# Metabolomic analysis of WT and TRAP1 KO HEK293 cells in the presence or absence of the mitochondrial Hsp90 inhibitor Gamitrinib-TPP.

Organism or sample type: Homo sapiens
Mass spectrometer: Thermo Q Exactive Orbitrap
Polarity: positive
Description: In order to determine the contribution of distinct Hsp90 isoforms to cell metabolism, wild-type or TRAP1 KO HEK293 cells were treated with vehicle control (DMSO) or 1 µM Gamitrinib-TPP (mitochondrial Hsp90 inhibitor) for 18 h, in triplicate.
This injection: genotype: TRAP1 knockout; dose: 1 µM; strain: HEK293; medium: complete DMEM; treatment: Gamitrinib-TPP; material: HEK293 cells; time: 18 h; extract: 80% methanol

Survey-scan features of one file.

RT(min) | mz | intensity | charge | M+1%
11.99 | 536.090 | 2.3e4 | - | -
11.99 | 390.348 | 1.4e4 | - | -
12.01 | 285.069 | 1.7e5 | - | -
12.01 | 263.087 | 1.0e5 | 1 | 14
12.01 | 348.069 | 4.5e4 | - | -
12.01 | 319.016 | 3.3e4 | - | -
12.01 | 241.079 | 3.3e4 | - | -
12.01 | 177.062 | 3.0e4 | - | -
12.01 | 301.043 | 2.6e4 | - | -
12.01 | 129.139 | 2.4e4 | - | -
12.01 | 178.946 | 2.3e4 | - | -
12.01 | 141.102 | 2.3e4 | - | -
12.01 | 156.084 | 2.1e4 | - | -
12.01 | 274.092 | 2.1e4 | - | -
12.01 | 137.065 | 2.0e4 | - | -
12.01 | 216.066 | 1.9e4 | - | -
12.01 | 129.055 | 1.7e4 | - | -
12.03 | 271.104 | 2.0e5 | 1 | 10
12.03 | 204.087 | 1.0e5 | - | -
12.03 | 193.095 | 7.6e4 | - | -
12.03 | 164.055 | 7.6e4 | - | -
12.03 | 383.116 | 4.9e4 | - | -
12.03 | 514.108 | 4.4e4 | - | -
12.03 | 191.074 | 2.3e4 | - | -
12.03 | 405.199 | 2.3e4 | - | -
12.03 | 168.077 | 1.9e4 | - | -
12.03 | 153.102 | 1.8e4 | - | -
12.03 | 346.028 | 1.7e4 | - | -
12.03 | 198.097 | 1.6e4 | - | -
12.05 | 393.297 | 6.4e4 | - | -
12.05 | 263.061 | 5.6e4 | - | -
12.05 | 354.077 | 4.8e4 | - | -
12.05 | 324.045 | 3.8e4 | - | -
12.05 | 219.027 | 3.5e4 | - | -
12.05 | 281.030 | 3.2e4 | - | -
12.05 | 320.065 | 2.8e4 | - | -
12.05 | 228.037 | 2.5e4 | - | -
12.05 | 508.100 | 2.1e4 | - | -
12.05 | 183.975 | 1.9e4 | - | -
12.05 | 264.013 | 1.8e4 | - | -
